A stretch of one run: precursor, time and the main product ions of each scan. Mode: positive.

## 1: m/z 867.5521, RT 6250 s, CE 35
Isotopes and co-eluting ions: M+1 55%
# mass|rel. int.
415.305|183
443.525|119
445.504|761
623.803|203
655.591|317
668.543|133
679.600|272
694.378|157
749.512|123
779.015|193
781.535|154
797.457|153
807.777|619
809.669|441
835.748|1000
836.498|352
849.099|467
849.836|185

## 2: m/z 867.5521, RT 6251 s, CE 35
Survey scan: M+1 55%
# mass|rel. int.
413.376|105
443.207|157
445.415|1000
446.466|136
509.734|89
554.333|75
571.553|76
621.480|79
669.381|89
670.389|94
684.790|105
754.676|136
776.885|92
807.701|104
835.912|392
836.746|723
837.640|199
850.805|149

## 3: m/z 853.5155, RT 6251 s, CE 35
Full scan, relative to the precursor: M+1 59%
# mass|rel. int.
430.296|152
560.384|131
639.031|155
653.518|101
657.578|1000
658.541|250
679.677|146
681.944|122
765.919|178
789.719|120
793.830|146
795.833|158
807.445|98
808.939|165
817.454|117
820.339|160
822.421|207
835.559|896

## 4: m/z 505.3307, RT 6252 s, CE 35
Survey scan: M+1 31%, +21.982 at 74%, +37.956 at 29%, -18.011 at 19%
# mass|rel. int.
255.034|98
288.212|91
295.329|106
332.667|217
337.117|134
349.327|151
359.288|111
378.652|89
379.327|172
393.378|148
438.508|142
443.381|101
455.154|144
458.016|144
459.275|187
469.756|149
486.038|235
487.354|1000

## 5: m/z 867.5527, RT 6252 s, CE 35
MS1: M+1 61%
# mass|rel. int.
444.776|84
445.396|1000
446.426|334
588.077|42
669.383|34
681.551|31
701.622|85
740.012|44
768.120|54
806.778|41
808.508|52
810.968|66
818.525|44
835.838|249
836.755|408
838.929|49
849.702|91
850.738|99

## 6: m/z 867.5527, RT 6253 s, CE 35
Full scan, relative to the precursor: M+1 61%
# mass|rel. int.
413.355|32
445.348|987
446.461|1000
808.159|27
808.855|46
810.670|21
811.728|42
823.893|20
824.964|34
836.569|374
837.655|60
838.593|45
850.681|90
851.595|23

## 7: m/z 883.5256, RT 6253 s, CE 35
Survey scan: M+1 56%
# mass|rel. int.
351.027|247
539.516|236
623.533|388
643.647|572
645.272|336
681.920|246
699.667|338
749.882|306
769.772|309
786.135|296
793.435|247
794.779|252
821.853|268
823.871|1000
825.987|516
837.793|268
838.843|285
865.862|398

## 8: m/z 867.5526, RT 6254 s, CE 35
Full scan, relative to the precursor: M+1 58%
# mass|rel. int.
444.775|50
445.401|989
446.432|1000
808.632|23
836.641|177
837.840|51
838.909|46
850.695|48
851.737|24

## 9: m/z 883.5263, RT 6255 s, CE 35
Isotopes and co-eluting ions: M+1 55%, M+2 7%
# mass|rel. int.
453.476|271
507.419|289
568.786|518
571.583|322
597.208|287
601.320|433
701.566|566
703.052|419
733.967|420
796.132|435
808.849|294
823.666|531
825.796|1000
837.968|512
839.846|418
843.537|334
851.706|444
865.468|873

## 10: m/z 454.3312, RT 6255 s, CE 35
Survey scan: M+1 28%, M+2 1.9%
# mass|rel. int.
229.097|36
241.145|28
267.227|54
283.251|31
295.213|34
311.235|44
315.284|35
323.302|40
331.255|38
339.081|32
367.377|29
395.337|68
397.346|50
409.290|39
413.892|24
423.265|1000
424.345|132
437.219|234

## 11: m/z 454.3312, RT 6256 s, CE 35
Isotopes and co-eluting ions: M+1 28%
# mass|rel. int.
229.133|93
267.244|36
283.114|38
307.099|28
311.182|44
315.387|26
323.203|40
329.371|28
345.344|27
367.313|63
381.319|33
395.298|83
396.482|33
409.341|38
423.195|1000
424.326|381
427.288|24
437.156|193

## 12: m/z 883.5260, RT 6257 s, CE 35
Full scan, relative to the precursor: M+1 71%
# mass|rel. int.
436.325|310
449.723|412
547.705|489
566.457|434
602.849|320
635.640|360
682.160|687
701.513|609
702.647|636
749.727|328
754.561|355
794.996|655
796.528|388
822.924|436
825.729|471
838.909|600
841.909|335
866.793|1000

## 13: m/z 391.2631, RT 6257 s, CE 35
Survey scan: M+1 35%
# mass|rel. int.
195.051|155
197.204|129
199.178|112
213.133|103
225.143|121
231.166|172
239.095|124
259.217|138
279.233|143
293.200|99
297.273|243
307.300|103
335.285|131
345.259|162
349.428|131
355.306|105
363.318|1000
373.347|893

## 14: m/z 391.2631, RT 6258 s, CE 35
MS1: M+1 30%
# mass|rel. int.
159.097|129
195.091|131
197.203|153
199.080|141
213.106|137
225.181|160
231.225|130
259.237|134
279.219|140
281.327|98
283.352|107
297.351|253
307.265|122
333.375|106
335.260|134
345.364|150
363.361|1000
373.291|869

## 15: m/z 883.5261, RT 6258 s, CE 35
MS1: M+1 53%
# mass|rel. int.
375.666|236
585.788|575
599.627|380
601.816|327
647.657|256
672.066|196
724.280|236
765.300|255
782.025|321
823.975|215
825.897|897
826.781|216
837.852|525
839.968|221
840.974|201
852.700|202
865.826|1000
866.761|628

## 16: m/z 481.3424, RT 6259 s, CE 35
# mass|rel. int.
239.117|554
250.788|155
306.232|122
309.147|180
353.335|163
367.311|123
379.335|151
393.270|323
407.335|289
409.358|118
421.405|317
423.335|1000
435.394|778
436.499|154
437.303|311
449.310|202
462.882|324
463.543|814

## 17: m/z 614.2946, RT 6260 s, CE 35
# mass|rel. int.
282.343|112
439.428|162
441.339|310
495.696|110
497.508|142
499.994|108
511.941|116
525.374|228
539.254|241
553.376|185
555.355|644
567.683|384
568.720|175
569.594|181
577.405|218
581.525|171
595.496|1000
596.669|492

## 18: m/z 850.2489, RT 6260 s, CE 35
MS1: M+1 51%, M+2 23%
# mass|rel. int.
391.219|111
457.241|148
523.068|99
611.213|197
617.813|97
621.446|157
641.383|125
699.787|120
719.472|147
730.278|153
761.556|160
776.486|114
789.673|310
791.814|100
792.641|115
818.883|209
831.840|1000
832.749|196

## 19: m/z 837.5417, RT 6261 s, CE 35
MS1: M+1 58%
# mass|rel. int.
417.294|225
429.874|305
501.381|254
511.396|307
546.061|227
569.377|347
583.907|259
593.436|235
657.543|690
723.654|299
737.826|407
762.809|281
765.418|242
781.720|765
793.887|383
811.715|470
820.643|626
821.817|1000

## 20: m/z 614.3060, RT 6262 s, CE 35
# mass|rel. int.
413.371|128
423.488|133
425.375|196
459.560|179
483.552|180
499.495|120
509.500|166
525.516|119
539.579|119
553.484|228
555.613|348
567.726|306
569.159|330
577.470|182
581.595|260
582.462|128
595.506|1000
596.582|517

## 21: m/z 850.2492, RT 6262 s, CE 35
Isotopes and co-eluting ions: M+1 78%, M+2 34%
# mass|rel. int.
313.349|265
331.339|263
459.132|217
475.331|307
519.729|200
531.169|263
600.772|360
606.220|192
687.704|312
693.594|179
775.967|407
789.505|693
790.391|190
793.145|178
822.698|452
831.603|1000
832.693|333
833.376|181

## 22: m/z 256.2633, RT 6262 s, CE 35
# mass|rel. int.
83.015|59
87.985|1000
95.038|96
97.018|90
100.074|61
101.974|863
109.103|58
110.986|61
116.106|379
130.160|222
135.135|43
144.110|125
158.166|158
172.163|147
186.154|187
200.246|172
214.185|127
238.168|61

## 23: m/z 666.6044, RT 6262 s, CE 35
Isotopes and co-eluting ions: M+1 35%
# mass|rel. int.
336.399|265
340.226|214
379.440|202
391.459|183
405.439|135
437.315|162
449.479|175
463.361|530
492.932|185
541.714|178
553.530|205
621.981|171
624.799|128
625.995|202
639.700|145
649.466|1000
650.734|322
651.557|154

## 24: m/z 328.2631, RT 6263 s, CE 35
# mass|rel. int.
148.155|106
174.181|128
188.225|267
190.072|502
202.239|142
204.183|167
216.117|500
218.171|146
228.123|1000
229.210|156
230.248|999
232.213|51
242.207|106
244.238|496
258.218|71
272.204|50
286.302|254
310.302|48

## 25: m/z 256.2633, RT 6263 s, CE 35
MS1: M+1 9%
# mass|rel. int.
74.062|56
80.950|49
82.981|62
88.034|1000
96.982|99
100.004|72
101.975|846
107.045|61
109.065|53
116.016|419
121.089|56
130.124|180
135.119|70
158.161|165
172.213|207
186.160|188
200.224|138
214.253|88

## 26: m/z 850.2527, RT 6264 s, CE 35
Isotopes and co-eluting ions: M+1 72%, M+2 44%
# mass|rel. int.
437.146|416
487.434|436
598.766|629
603.789|424
676.508|517
737.460|575
751.452|770
776.515|526
778.593|1000
786.964|555
791.727|654
792.927|454
793.890|746
801.484|486
814.298|501
832.500|992
833.595|728
836.832|513

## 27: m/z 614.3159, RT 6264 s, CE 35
# mass|rel. int.
294.865|95
369.205|88
381.755|100
409.334|136
424.928|99
456.906|110
488.579|82
525.335|95
539.197|81
553.412|154
554.207|80
555.513|271
567.568|357
569.716|207
581.591|138
595.531|1000
596.451|360
597.514|198

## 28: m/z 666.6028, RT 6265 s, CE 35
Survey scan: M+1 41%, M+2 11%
# mass|rel. int.
270.312|426
334.094|243
409.139|438
452.833|330
453.527|614
467.239|306
556.619|255
563.473|376
565.502|531
577.798|493
592.624|602
593.937|469
597.539|415
610.863|261
648.961|1000
649.816|952
650.763|274
653.237|274

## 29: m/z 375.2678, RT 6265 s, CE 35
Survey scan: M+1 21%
# mass|rel. int.
143.143|322
159.040|314
171.151|306
185.179|404
187.139|401
195.143|477
197.230|241
213.208|898
235.256|347
249.257|334
263.310|290
277.309|263
290.166|534
291.262|1000
295.310|263
305.319|454
319.286|366
357.394|796

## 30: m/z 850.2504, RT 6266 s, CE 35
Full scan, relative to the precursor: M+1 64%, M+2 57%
# mass|rel. int.
493.486|365
495.397|493
603.205|282
604.754|333
648.978|311
692.859|323
697.550|446
717.649|544
760.777|327
783.753|519
789.929|353
791.824|648
793.661|398
803.000|333
818.719|331
832.741|1000
833.777|889
836.429|457

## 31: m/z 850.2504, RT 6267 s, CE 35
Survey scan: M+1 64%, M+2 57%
# mass|rel. int.
371.193|253
439.232|290
445.384|248
536.846|266
541.418|385
647.605|306
657.635|940
679.340|577
680.905|337
723.428|459
739.755|256
763.985|300
777.530|476
806.498|1000
816.814|261
821.399|400
833.685|844
834.452|285

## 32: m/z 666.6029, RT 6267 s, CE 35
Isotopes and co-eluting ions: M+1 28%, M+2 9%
# mass|rel. int.
256.940|198
324.394|107
339.141|129
401.310|220
426.514|104
472.497|248
492.407|112
496.111|100
509.043|204
529.748|105
604.515|240
605.711|127
617.630|341
623.316|126
629.089|120
647.907|1000
648.604|182
649.625|383

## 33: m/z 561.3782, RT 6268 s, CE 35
# mass|rel. int.
177.090|1000
251.143|84
391.317|32
393.671|29
403.318|54
421.334|77
429.295|31
461.542|51
473.402|56
487.486|100
502.575|141
503.495|112
515.505|75
519.214|44
525.480|42
529.319|46
542.519|138
543.438|234

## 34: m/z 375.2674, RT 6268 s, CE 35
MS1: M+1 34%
# mass|rel. int.
131.062|234
142.985|333
159.094|272
166.848|209
171.035|408
185.108|410
187.070|333
195.160|379
213.229|810
235.161|235
239.176|200
277.292|286
290.182|516
291.205|1000
295.360|271
305.325|354
347.336|382
357.395|747

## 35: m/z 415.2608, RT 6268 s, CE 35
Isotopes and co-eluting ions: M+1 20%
# mass|rel. int.
209.115|422
211.048|271
227.225|229
255.164|1000
261.182|820
283.217|352
303.194|219
311.163|225
325.256|256
327.279|896
341.259|619
355.268|257
369.410|446
373.330|265
383.197|585
384.350|314
397.391|984
398.343|272

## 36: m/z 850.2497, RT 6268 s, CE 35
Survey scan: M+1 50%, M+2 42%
# mass|rel. int.
417.273|275
495.415|195
539.398|281
543.332|212
554.773|201
555.733|241
649.393|266
657.808|245
663.663|322
681.325|261
722.033|248
780.930|282
791.651|569
793.944|304
815.585|223
823.761|239
833.638|1000
834.769|465

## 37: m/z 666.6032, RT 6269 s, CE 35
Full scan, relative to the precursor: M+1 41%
# mass|rel. int.
279.234|99
281.700|127
310.111|116
324.212|238
331.300|112
372.250|131
455.117|234
510.677|230
592.695|127
606.649|139
610.487|234
616.785|112
621.716|135
634.218|123
647.703|740
648.679|1000
649.513|593
652.148|201

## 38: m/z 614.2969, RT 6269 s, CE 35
# mass|rel. int.
409.324|172
425.430|185
441.299|382
455.343|137
481.438|242
499.048|138
525.345|148
529.643|137
539.437|186
553.524|150
555.333|405
556.617|131
567.460|469
569.671|280
581.542|237
585.550|177
595.455|1000
596.545|774

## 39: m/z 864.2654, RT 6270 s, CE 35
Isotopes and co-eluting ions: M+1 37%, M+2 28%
# mass|rel. int.
464.679|220
619.589|173
630.358|184
635.503|229
659.693|174
731.832|172
733.717|167
749.848|192
766.063|245
775.583|279
789.518|245
791.869|256
803.872|517
805.632|172
807.156|337
829.665|182
845.605|1000
846.500|276

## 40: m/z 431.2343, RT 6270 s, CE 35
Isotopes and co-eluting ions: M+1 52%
# mass|rel. int.
224.987|236
271.156|412
283.277|231
299.179|333
339.191|208
341.163|288
342.113|341
343.191|827
357.360|359
371.149|204
373.301|250
381.161|469
384.657|229
389.411|351
399.064|972
403.327|250
412.360|661
413.262|1000

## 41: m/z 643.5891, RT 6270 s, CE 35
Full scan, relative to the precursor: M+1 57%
# mass|rel. int.
335.418|287
387.285|198
415.165|213
471.346|182
511.247|186
542.551|385
555.554|279
583.465|262
584.550|166
585.623|1000
597.536|170
599.660|349
611.251|467
615.448|223
624.669|305
625.569|908
626.578|272
643.598|602

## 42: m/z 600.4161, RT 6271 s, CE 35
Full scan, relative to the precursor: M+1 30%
# mass|rel. int.
207.220|80
209.087|86
220.972|146
233.086|58
281.171|60
359.095|63
364.378|56
367.258|56
373.421|66
377.391|69
507.402|1000
508.541|113
539.461|76
541.579|110
563.511|82
568.383|59
581.497|897
582.470|361

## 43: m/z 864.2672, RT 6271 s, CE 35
# mass|rel. int.
314.082|239
357.186|223
389.471|433
587.430|255
599.336|278
617.693|228
661.752|263
707.870|324
776.255|357
802.909|570
803.739|336
805.035|245
806.064|278
814.234|249
817.633|322
835.816|455
845.666|1000
846.949|525

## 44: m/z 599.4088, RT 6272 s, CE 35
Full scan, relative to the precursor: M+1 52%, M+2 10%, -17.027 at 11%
# mass|rel. int.
295.235|178
371.164|275
467.388|138
471.378|130
501.004|107
507.471|198
511.388|241
525.398|103
537.756|107
538.439|188
540.445|133
541.649|127
549.437|103
566.510|140
567.328|390
571.641|149
580.710|1000
581.563|902

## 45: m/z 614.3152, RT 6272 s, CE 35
# mass|rel. int.
309.251|162
327.258|192
365.400|128
425.112|156
445.449|122
478.510|156
479.334|174
485.327|160
525.482|148
541.452|164
553.467|195
555.570|483
556.618|126
563.600|124
567.592|345
569.684|121
595.617|1000
596.621|438

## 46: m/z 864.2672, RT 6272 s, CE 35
# mass|rel. int.
266.817|241
327.166|189
355.216|1000
365.345|141
370.988|312
373.192|124
429.147|167
444.938|166
503.092|170
607.339|132
664.406|134
692.490|213
719.530|156
723.719|227
790.712|124
819.977|143
846.699|420
847.897|214

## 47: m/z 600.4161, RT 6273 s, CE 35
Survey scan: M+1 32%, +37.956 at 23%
# mass|rel. int.
371.277|70
401.267|61
441.355|69
499.353|83
507.422|562
525.395|83
539.530|81
541.567|161
542.914|80
554.611|100
555.554|92
556.696|70
563.483|149
568.170|71
571.665|84
581.545|1000
582.607|324
583.469|80

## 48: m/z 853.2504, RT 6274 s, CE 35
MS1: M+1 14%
# mass|rel. int.
284.333|165
391.298|181
523.554|277
544.505|172
551.400|229
559.301|164
657.575|1000
660.954|190
681.281|194
753.543|170
765.906|295
781.551|238
792.121|261
795.566|373
806.661|205
809.410|261
834.965|516
835.963|545

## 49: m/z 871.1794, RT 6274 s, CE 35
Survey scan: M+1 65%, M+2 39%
# mass|rel. int.
479.836|280
604.827|232
624.647|331
671.414|292
687.844|264
695.429|334
715.375|268
743.839|238
750.456|232
782.970|238
784.697|452
813.274|316
813.935|640
820.685|234
828.263|311
852.788|1000
853.435|248
854.040|625

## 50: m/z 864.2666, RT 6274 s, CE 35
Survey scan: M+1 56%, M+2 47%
# mass|rel. int.
266.957|292
281.114|175
342.375|156
385.388|159
465.381|174
577.728|290
639.860|166
651.483|186
741.817|189
753.021|163
791.721|276
805.546|313
807.916|210
816.535|181
819.539|428
833.148|165
847.670|1000
848.776|414

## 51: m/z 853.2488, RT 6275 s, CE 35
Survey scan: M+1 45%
# mass|rel. int.
415.362|271
495.152|281
507.403|221
516.440|199
540.512|247
551.486|310
559.422|234
615.464|228
657.547|814
695.725|270
716.926|191
785.625|201
792.846|312
793.649|270
795.782|173
809.782|803
834.641|1000
835.568|201

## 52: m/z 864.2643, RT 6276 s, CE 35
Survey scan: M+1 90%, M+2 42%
# mass|rel. int.
281.059|479
297.019|189
325.056|296
355.119|1000
428.813|243
444.950|368
597.321|219
649.284|188
681.735|331
697.795|340
718.171|198
804.611|301
818.747|212
819.972|219
821.814|317
836.650|311
846.909|905
847.802|517

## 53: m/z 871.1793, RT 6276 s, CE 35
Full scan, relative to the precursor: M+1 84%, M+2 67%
# mass|rel. int.
301.346|139
515.399|183
517.550|131
551.419|147
564.784|125
620.860|120
652.714|156
691.675|194
754.735|150
757.896|175
782.803|164
783.630|127
809.761|205
824.071|236
839.461|132
852.542|784
853.718|1000
854.330|237

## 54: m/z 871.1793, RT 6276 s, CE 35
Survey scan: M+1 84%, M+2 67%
# mass|rel. int.
523.615|145
616.662|128
630.065|249
668.368|173
687.805|128
726.874|129
734.718|161
741.686|243
767.565|131
783.692|190
811.719|308
813.573|311
814.865|161
825.721|323
827.097|181
844.777|166
853.778|1000
854.904|434

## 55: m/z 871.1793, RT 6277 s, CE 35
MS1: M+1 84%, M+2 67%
# mass|rel. int.
323.123|153
522.564|172
575.550|181
612.764|155
696.442|184
700.270|341
752.245|174
756.806|344
757.676|325
770.542|153
785.642|694
786.371|193
813.924|428
815.692|350
827.719|290
828.732|297
854.937|1000
855.937|244

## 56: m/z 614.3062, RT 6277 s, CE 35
# mass|rel. int.
295.228|207
411.152|211
423.282|199
425.403|306
453.264|218
481.459|330
483.391|503
509.508|245
539.469|246
553.161|332
555.528|383
567.614|825
568.570|380
571.463|352
577.429|344
595.542|1000
596.476|723
597.524|316

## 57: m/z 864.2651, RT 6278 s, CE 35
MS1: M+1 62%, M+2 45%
# mass|rel. int.
341.358|254
355.066|288
355.992|515
430.146|357
588.652|245
633.341|344
652.578|396
661.813|257
684.908|245
717.827|312
777.742|521
797.658|235
803.687|265
805.501|482
806.605|539
815.740|363
847.826|1000
848.876|591

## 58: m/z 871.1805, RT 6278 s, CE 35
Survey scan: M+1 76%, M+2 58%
# mass|rel. int.
456.836|158
513.707|225
562.601|175
614.644|178
615.523|151
703.582|162
718.834|154
769.392|228
773.381|182
783.758|446
784.815|146
790.535|188
814.945|397
816.073|681
827.598|152
828.831|376
854.840|709
855.922|1000

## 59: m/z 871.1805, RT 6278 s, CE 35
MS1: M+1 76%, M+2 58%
# mass|rel. int.
336.232|140
515.347|156
517.461|175
629.567|141
673.140|155
683.431|195
699.490|255
723.568|176
769.829|141
784.212|288
797.637|212
809.945|327
811.737|215
813.308|307
835.663|219
836.805|293
853.704|1000
854.826|519

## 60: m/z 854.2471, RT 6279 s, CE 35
# mass|rel. int.
327.278|225
336.316|188
607.620|191
649.430|220
657.407|630
659.582|178
681.551|199
723.484|227
739.656|264
767.667|195
791.630|334
793.293|305
795.714|267
796.770|237
807.653|176
810.633|493
835.642|1000
836.839|261

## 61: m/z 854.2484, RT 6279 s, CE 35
# mass|rel. int.
507.395|345
572.683|252
647.331|288
657.519|872
658.615|262
679.612|322
681.551|332
750.525|272
754.001|230
765.900|383
770.823|293
793.600|712
795.795|455
796.850|509
811.320|406
818.142|308
835.734|1000
836.611|695

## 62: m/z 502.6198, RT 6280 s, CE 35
# mass|rel. int.
221.214|232
306.320|226
339.258|174
367.796|205
388.233|169
391.961|158
415.855|207
428.130|359
429.888|248
445.519|328
456.467|151
460.897|233
470.513|240
474.424|173
475.418|175
484.485|1000
485.535|615
487.312|296

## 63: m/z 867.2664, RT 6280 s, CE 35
# mass|rel. int.
355.006|354
443.522|248
592.474|285
611.481|319
634.537|355
662.402|288
693.434|265
750.361|274
792.846|413
803.862|333
806.849|482
809.142|581
809.965|506
821.492|676
823.496|411
836.492|292
848.810|888
850.068|1000

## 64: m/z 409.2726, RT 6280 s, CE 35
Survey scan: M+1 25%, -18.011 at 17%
# mass|rel. int.
167.187|28
193.105|88
197.243|35
199.089|61
201.088|34
225.118|70
237.122|33
243.246|76
267.033|27
271.263|26
281.205|65
282.206|67
299.208|1000
349.259|32
351.329|46
363.373|45
373.388|41
391.351|304

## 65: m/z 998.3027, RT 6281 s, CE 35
# mass|rel. int.
419.371|171
429.237|179
483.187|188
607.492|173
685.518|218
697.591|174
720.464|180
744.348|184
867.612|241
868.636|187
911.906|164
923.771|461
935.875|259
937.574|578
939.308|370
951.736|684
953.276|213
979.897|1000

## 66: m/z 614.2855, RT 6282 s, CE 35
# mass|rel. int.
367.342|167
441.067|255
474.775|172
483.532|212
499.320|173
521.023|157
525.383|345
553.480|307
554.937|282
555.948|212
567.493|564
569.568|255
570.668|180
577.475|172
585.274|271
595.509|1000
596.587|461
597.581|226

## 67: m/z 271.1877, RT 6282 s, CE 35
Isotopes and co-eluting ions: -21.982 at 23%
# mass|rel. int.
123.040|150
145.187|198
152.973|167
179.136|120
183.082|127
197.153|252
203.002|157
211.144|235
213.146|193
215.018|269
225.036|265
228.239|141
229.056|503
230.212|142
243.215|209
253.144|1000
254.282|126
256.211|363

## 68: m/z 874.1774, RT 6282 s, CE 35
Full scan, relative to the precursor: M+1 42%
# mass|rel. int.
515.365|185
597.132|152
613.533|205
639.615|183
673.653|286
686.665|182
717.458|188
727.865|330
729.576|181
767.929|176
785.679|400
811.753|388
813.650|282
815.567|295
827.909|194
838.909|136
855.645|1000
856.836|452

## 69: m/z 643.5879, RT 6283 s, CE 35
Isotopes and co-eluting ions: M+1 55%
# mass|rel. int.
397.203|130
453.299|97
455.148|113
500.486|96
555.209|168
569.456|119
571.162|140
583.377|312
585.078|152
585.737|664
587.543|106
599.502|315
611.273|163
613.537|112
615.278|115
624.694|299
625.563|1000
626.650|276

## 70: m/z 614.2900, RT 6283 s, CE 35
# mass|rel. int.
293.135|206
353.316|192
365.117|256
381.467|192
455.301|231
481.427|188
507.311|244
546.587|201
553.674|458
555.638|684
566.844|201
567.716|347
568.635|283
569.666|288
577.744|269
583.812|227
595.592|1000
596.645|795

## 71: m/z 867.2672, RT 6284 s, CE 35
# mass|rel. int.
281.047|541
355.038|445
446.997|433
529.526|463
545.411|844
554.594|417
647.774|615
721.648|510
764.574|509
778.718|421
779.783|568
784.605|432
791.610|809
809.620|754
821.968|418
823.755|471
848.763|1000
849.940|857

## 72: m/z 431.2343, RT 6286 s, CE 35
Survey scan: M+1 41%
# mass|rel. int.
209.088|252
225.105|172
271.176|394
283.136|235
299.159|185
311.365|528
341.071|174
342.378|327
343.173|945
357.273|417
367.184|295
373.454|261
381.102|547
389.336|212
395.330|214
399.286|316
412.313|528
413.352|1000

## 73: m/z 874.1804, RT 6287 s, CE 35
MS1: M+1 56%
# mass|rel. int.
442.516|140
503.164|142
536.468|190
649.401|225
654.896|142
716.739|204
724.064|156
727.726|153
749.595|160
785.725|326
799.502|206
809.577|169
813.751|460
815.981|423
827.883|277
838.910|189
841.459|225
855.743|1000

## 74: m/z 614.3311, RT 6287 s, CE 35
# mass|rel. int.
365.350|262
370.291|195
382.344|194
425.502|242
441.269|303
453.382|213
456.909|227
483.481|199
525.631|349
537.458|221
553.407|263
555.566|1000
567.596|700
569.733|319
577.559|245
581.317|368
595.506|988
596.470|929

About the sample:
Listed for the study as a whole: Petroselinum crispum, blank sample
Instrument: LTQ-FT (Thermo Fisher Scientific)
Sample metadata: organism: Petroselinum crispum; treatment: cultivation shelf grown; cultivar: Paramount
Study: LC-MS analysis of parsley
Accession: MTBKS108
